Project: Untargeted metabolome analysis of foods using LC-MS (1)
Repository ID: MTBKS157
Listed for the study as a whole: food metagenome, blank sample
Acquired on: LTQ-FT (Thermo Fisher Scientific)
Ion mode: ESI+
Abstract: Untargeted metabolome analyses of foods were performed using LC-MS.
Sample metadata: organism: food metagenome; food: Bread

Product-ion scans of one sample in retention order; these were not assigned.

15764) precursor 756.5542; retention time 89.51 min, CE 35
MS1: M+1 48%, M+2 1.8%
239.131 | 139; 262.240 | 89; 423.383 | 114; 457.484 | 222; 478.707 | 640
496.598 | 278; 500.320 | 536; 510.535 | 257; 520.510 | 142; 543.813 | 130
546.898 | 374; 575.739 | 99; 614.900 | 999; 615.686 | 151; 657.845 | 316
663.902 | 206; 675.536 | 188; 699.609 | 330; 717.140 | 92; 738.373 | 399

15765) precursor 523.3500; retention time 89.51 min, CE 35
184.040 | 143; 185.035 | 85; 185.974 | 78; 502.350 | 38; 503.414 | 82
504.461 | 994; 505.503 | 999

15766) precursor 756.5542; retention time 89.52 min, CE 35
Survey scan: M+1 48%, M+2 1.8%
320.916 | 999; 482.359 | 312; 725.513 | 206

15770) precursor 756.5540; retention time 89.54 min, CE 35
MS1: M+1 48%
251.109 | 47; 315.906 | 139; 449.144 | 144; 451.379 | 157; 462.313 | 88
496.559 | 327; 499.937 | 141; 500.578 | 139; 517.993 | 151; 544.525 | 73
565.572 | 125; 614.476 | 999; 615.318 | 438; 728.821 | 150; 738.105 | 198
739.177 | 158; 740.294 | 65

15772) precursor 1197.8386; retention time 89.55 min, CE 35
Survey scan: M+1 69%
502.451 | 298; 520.380 | 654; 521.281 | 26; 534.617 | 46; 676.358 | 29
678.417 | 999; 692.454 | 61; 703.378 | 42; 781.395 | 207; 1138.772 | 41
1179.164 | 35

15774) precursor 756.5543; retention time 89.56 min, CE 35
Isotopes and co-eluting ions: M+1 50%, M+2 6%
329.374 | 307; 414.233 | 117; 496.411 | 87; 500.536 | 999; 520.309 | 129
550.637 | 136; 565.374 | 460; 613.612 | 203; 614.684 | 356; 615.605 | 468

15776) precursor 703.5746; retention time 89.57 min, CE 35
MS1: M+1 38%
271.187 | 58; 358.365 | 98; 365.336 | 67; 397.039 | 109; 399.340 | 27
468.682 | 55; 563.587 | 484; 564.523 | 258; 627.286 | 58; 670.111 | 93
686.582 | 619; 687.464 | 999

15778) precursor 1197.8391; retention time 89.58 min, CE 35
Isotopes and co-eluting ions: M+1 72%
502.483 | 181; 520.335 | 674; 534.251 | 39; 644.572 | 25; 677.050 | 36
678.504 | 999; 692.353 | 107; 703.593 | 41; 761.594 | 23; 763.231 | 22
781.489 | 319; 1138.568 | 62

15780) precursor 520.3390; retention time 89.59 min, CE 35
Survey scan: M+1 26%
184.015 | 145; 502.408 | 999

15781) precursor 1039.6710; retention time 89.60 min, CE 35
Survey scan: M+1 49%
502.403 | 301; 520.422 | 999; 534.475 | 65; 623.350 | 85; 980.635 | 41

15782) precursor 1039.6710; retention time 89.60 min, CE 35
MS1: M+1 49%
502.393 | 316; 503.536 | 81; 520.380 | 999; 521.432 | 209; 534.392 | 53
623.273 | 123; 624.324 | 29

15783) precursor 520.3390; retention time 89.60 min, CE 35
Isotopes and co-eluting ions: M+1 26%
183.985 | 134; 185.064 | 38; 503.430 | 999; 504.467 | 163

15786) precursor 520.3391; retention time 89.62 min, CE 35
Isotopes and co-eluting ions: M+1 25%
183.999 | 169; 502.456 | 999

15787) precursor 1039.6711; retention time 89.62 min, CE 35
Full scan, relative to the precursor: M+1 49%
502.469 | 358; 520.364 | 999; 534.396 | 72; 623.384 | 94

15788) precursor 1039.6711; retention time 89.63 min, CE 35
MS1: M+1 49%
502.438 | 296; 503.487 | 65; 520.348 | 999; 521.358 | 194; 534.428 | 78
623.244 | 107

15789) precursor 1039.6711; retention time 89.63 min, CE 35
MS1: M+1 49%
502.376 | 212; 503.496 | 265; 504.513 | 120; 520.390 | 885; 521.358 | 999
522.448 | 406; 534.446 | 91; 535.459 | 85; 536.455 | 29; 623.338 | 64
624.276 | 83; 625.349 | 59

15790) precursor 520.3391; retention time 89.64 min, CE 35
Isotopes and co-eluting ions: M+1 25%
183.991 | 140; 185.064 | 58; 186.119 | 28; 503.351 | 442; 504.392 | 999

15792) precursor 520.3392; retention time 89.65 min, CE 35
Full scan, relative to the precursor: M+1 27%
184.058 | 177; 502.406 | 999

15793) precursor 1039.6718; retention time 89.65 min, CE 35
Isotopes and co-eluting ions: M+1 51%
502.467 | 364; 519.887 | 52; 520.491 | 999; 534.387 | 69; 623.276 | 124

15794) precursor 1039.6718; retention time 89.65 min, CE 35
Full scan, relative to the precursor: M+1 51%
502.416 | 341; 503.526 | 45; 520.379 | 999; 521.334 | 149; 534.394 | 44
623.297 | 108

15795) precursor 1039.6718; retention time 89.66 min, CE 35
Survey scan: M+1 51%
502.433 | 290; 503.492 | 260; 504.591 | 45; 520.394 | 859; 521.390 | 999
522.377 | 146; 534.451 | 45; 535.527 | 61; 623.411 | 89; 624.303 | 116
981.693 | 39

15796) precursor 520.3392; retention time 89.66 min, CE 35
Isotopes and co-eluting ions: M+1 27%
184.028 | 124; 184.989 | 36; 503.391 | 999; 504.436 | 195

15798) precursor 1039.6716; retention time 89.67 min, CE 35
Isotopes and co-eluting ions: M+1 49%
502.501 | 312; 503.477 | 305; 504.594 | 54; 520.407 | 788; 521.404 | 999
522.407 | 199; 534.563 | 67; 535.542 | 63; 623.396 | 66; 624.332 | 115
625.413 | 34; 981.603 | 41

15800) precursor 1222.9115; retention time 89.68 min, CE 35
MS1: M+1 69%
502.436 | 112; 520.440 | 302; 534.440 | 60; 535.291 | 26; 685.487 | 75
702.774 | 95; 703.460 | 999; 717.532 | 50; 806.503 | 94; 878.091 | 51
989.946 | 32; 1089.929 | 64

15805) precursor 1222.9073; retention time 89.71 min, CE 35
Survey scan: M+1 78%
343.402 | 26; 443.324 | 24; 502.420 | 182; 503.023 | 26; 520.449 | 352
623.630 | 36; 685.724 | 63; 703.428 | 999; 765.913 | 55; 778.996 | 52
806.217 | 66; 878.052 | 28; 878.989 | 23; 983.479 | 43; 990.277 | 22
991.166 | 34; 1060.573 | 27

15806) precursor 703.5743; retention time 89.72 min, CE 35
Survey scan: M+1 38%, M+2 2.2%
335.398 | 105; 363.941 | 621; 521.581 | 264; 525.158 | 115; 529.509 | 208
563.536 | 99; 564.680 | 137; 646.834 | 205; 672.466 | 172; 686.573 | 938
687.584 | 999

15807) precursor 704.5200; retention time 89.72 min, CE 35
308.315 | 22; 365.424 | 28; 520.775 | 22; 563.455 | 139; 626.096 | 41
685.453 | 999; 686.522 | 275

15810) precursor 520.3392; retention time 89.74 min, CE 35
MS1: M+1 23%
184.019 | 183; 502.407 | 999; 503.409 | 293

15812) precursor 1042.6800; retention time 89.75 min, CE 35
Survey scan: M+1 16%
502.427 | 125; 503.438 | 342; 504.382 | 249; 505.209 | 58; 520.404 | 521
521.469 | 999; 522.451 | 645; 523.381 | 208; 534.472 | 34; 535.513 | 48
536.415 | 68; 623.366 | 36; 624.239 | 69; 625.233 | 60; 626.256 | 38

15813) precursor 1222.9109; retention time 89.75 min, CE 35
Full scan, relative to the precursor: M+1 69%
502.496 | 135; 520.432 | 211; 534.434 | 34; 685.460 | 25; 703.364 | 999
717.581 | 23; 806.248 | 53; 806.862 | 44; 1204.601 | 23

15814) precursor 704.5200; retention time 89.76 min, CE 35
364.399 | 23; 365.363 | 24; 563.537 | 109; 626.555 | 59; 627.603 | 34
685.523 | 999; 686.395 | 293

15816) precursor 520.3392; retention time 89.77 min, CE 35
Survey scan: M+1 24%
184.015 | 200; 502.449 | 999; 503.415 | 386

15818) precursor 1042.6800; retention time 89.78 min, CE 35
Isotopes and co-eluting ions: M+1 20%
502.422 | 267; 503.435 | 230; 504.437 | 291; 505.357 | 88; 520.402 | 676
521.371 | 999; 522.394 | 889; 523.396 | 202; 534.504 | 56; 535.486 | 103
536.180 | 23; 536.852 | 79; 623.193 | 32; 624.302 | 131; 625.318 | 146
626.342 | 51; 982.959 | 24

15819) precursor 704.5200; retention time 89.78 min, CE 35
364.221 | 20; 397.383 | 36; 445.486 | 21; 520.533 | 47; 563.592 | 41
578.719 | 29; 626.558 | 32; 669.290 | 22; 685.418 | 999; 686.480 | 67

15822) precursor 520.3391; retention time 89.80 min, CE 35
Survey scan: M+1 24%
184.066 | 181; 502.416 | 999; 503.442 | 374

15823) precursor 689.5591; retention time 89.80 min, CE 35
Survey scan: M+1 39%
376.101 | 32; 488.422 | 27; 506.599 | 31; 515.137 | 35; 527.594 | 41
612.620 | 32; 671.427 | 999; 672.472 | 33

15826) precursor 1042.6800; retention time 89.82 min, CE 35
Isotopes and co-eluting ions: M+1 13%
502.445 | 337; 503.413 | 457; 504.493 | 258; 505.415 | 78; 520.378 | 811
521.367 | 999; 522.317 | 834; 523.374 | 402; 534.789 | 51; 535.690 | 41
536.373 | 78; 623.510 | 28; 624.937 | 141; 625.877 | 97; 982.585 | 34
983.472 | 44

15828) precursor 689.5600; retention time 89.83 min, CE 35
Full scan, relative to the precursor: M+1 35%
567.454 | 27; 612.310 | 32; 671.520 | 999

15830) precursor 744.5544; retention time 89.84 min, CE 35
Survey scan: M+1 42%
603.628 | 999; 727.388 | 23

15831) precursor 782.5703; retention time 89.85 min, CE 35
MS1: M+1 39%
262.119 | 550; 394.364 | 162; 422.433 | 108; 451.721 | 72; 467.932 | 289
498.557 | 118; 500.757 | 64; 504.658 | 290; 518.653 | 100; 520.534 | 145
522.314 | 225; 553.616 | 206; 563.791 | 174; 599.604 | 123; 601.623 | 176
640.466 | 78; 641.601 | 618; 647.508 | 271; 670.789 | 567; 685.418 | 195
723.495 | 999; 764.477 | 261

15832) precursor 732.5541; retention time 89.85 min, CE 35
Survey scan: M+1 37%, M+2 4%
577.422 | 46; 591.586 | 999

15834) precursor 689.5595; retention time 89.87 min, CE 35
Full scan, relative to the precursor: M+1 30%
376.244 | 107; 377.154 | 41; 506.544 | 33; 599.570 | 87; 612.796 | 27
656.351 | 69; 657.850 | 38; 671.498 | 999

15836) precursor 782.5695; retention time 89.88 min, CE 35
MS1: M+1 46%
261.981 | 837; 411.345 | 234; 481.235 | 432; 516.331 | 300; 520.293 | 769
522.836 | 760; 526.322 | 844; 543.339 | 548; 554.557 | 513; 578.383 | 592
579.683 | 729; 597.673 | 167; 636.436 | 593; 641.696 | 734; 728.814 | 999
746.204 | 366

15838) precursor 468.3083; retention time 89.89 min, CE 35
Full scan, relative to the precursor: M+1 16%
313.295 | 807; 327.302 | 44; 450.268 | 999

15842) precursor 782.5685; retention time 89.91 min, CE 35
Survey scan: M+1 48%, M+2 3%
235.987 | 167; 260.180 | 319; 262.138 | 181; 487.914 | 609; 498.410 | 204
502.927 | 73; 518.523 | 404; 524.962 | 307; 529.222 | 170; 557.336 | 459
596.053 | 102; 601.380 | 114; 641.385 | 883; 642.018 | 999; 666.163 | 387
715.735 | 493; 747.058 | 243; 764.641 | 164

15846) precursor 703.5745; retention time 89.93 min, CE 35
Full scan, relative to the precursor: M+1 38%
339.292 | 25; 561.617 | 45; 577.463 | 76; 626.315 | 89; 685.469 | 999

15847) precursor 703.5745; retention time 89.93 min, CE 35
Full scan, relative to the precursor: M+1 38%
339.713 | 87; 404.841 | 50; 507.688 | 45; 563.455 | 117; 577.257 | 46
615.791 | 50; 661.274 | 127; 668.644 | 98; 685.558 | 999; 686.509 | 581

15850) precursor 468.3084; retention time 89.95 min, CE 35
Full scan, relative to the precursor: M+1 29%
313.368 | 848; 327.322 | 39; 450.224 | 999

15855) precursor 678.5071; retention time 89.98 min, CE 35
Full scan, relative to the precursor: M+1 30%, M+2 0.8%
287.134 | 181; 291.778 | 267; 323.182 | 195; 349.052 | 215; 364.332 | 665
440.298 | 210; 450.246 | 383; 459.502 | 154; 473.052 | 277; 493.547 | 320
494.463 | 255; 495.314 | 235; 496.289 | 999; 518.565 | 280; 537.562 | 465
593.122 | 353; 642.861 | 262; 647.494 | 357; 655.153 | 402; 659.460 | 950
660.161 | 319; 661.174 | 609

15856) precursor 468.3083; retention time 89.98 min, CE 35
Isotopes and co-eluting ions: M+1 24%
313.276 | 814; 327.213 | 83; 450.257 | 999

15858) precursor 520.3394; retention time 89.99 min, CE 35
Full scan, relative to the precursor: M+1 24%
184.024 | 151; 502.493 | 999

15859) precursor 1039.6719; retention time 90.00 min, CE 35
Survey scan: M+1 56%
502.480 | 360; 520.370 | 999; 534.408 | 77; 623.311 | 89; 980.552 | 27
1021.445 | 26

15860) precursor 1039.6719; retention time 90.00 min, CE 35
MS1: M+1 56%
502.454 | 323; 503.438 | 134; 520.386 | 999; 521.356 | 336; 534.444 | 68
535.445 | 31; 623.245 | 102; 624.395 | 41; 980.577 | 20

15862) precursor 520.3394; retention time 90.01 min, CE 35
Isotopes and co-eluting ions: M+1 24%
184.058 | 122; 185.074 | 67; 186.065 | 31; 502.462 | 44; 503.667 | 152
504.462 | 999

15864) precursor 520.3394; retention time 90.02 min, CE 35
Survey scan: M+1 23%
184.040 | 152; 502.436 | 999

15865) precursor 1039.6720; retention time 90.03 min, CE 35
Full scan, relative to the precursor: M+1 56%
502.518 | 352; 520.368 | 999; 534.370 | 59; 623.257 | 122; 980.597 | 23

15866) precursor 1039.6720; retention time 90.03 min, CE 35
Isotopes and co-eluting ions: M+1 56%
502.425 | 366; 503.533 | 64; 520.381 | 999; 521.375 | 142; 534.411 | 69
623.303 | 113

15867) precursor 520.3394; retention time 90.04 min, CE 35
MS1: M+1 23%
183.978 | 204; 184.962 | 67; 385.120 | 33; 502.481 | 73; 503.493 | 978
504.446 | 999

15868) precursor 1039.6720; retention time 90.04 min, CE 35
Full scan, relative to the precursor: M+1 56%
502.377 | 274; 503.490 | 383; 504.506 | 122; 520.420 | 874; 521.395 | 999
522.474 | 425; 534.476 | 45; 535.459 | 65; 536.414 | 40; 623.363 | 53
624.362 | 98; 625.281 | 97; 981.696 | 26

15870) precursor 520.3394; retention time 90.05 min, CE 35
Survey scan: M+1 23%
183.983 | 161; 502.494 | 999

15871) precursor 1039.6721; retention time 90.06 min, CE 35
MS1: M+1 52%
502.492 | 318; 520.376 | 999; 534.513 | 86; 623.365 | 76; 980.652 | 30

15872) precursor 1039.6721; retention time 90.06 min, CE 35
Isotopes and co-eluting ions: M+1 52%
502.439 | 270; 503.490 | 87; 520.360 | 999; 521.375 | 268; 534.379 | 64
535.416 | 25; 623.252 | 121; 624.249 | 28

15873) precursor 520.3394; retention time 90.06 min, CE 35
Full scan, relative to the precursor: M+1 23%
184.005 | 164; 185.050 | 58; 186.093 | 25; 503.383 | 999; 504.503 | 681
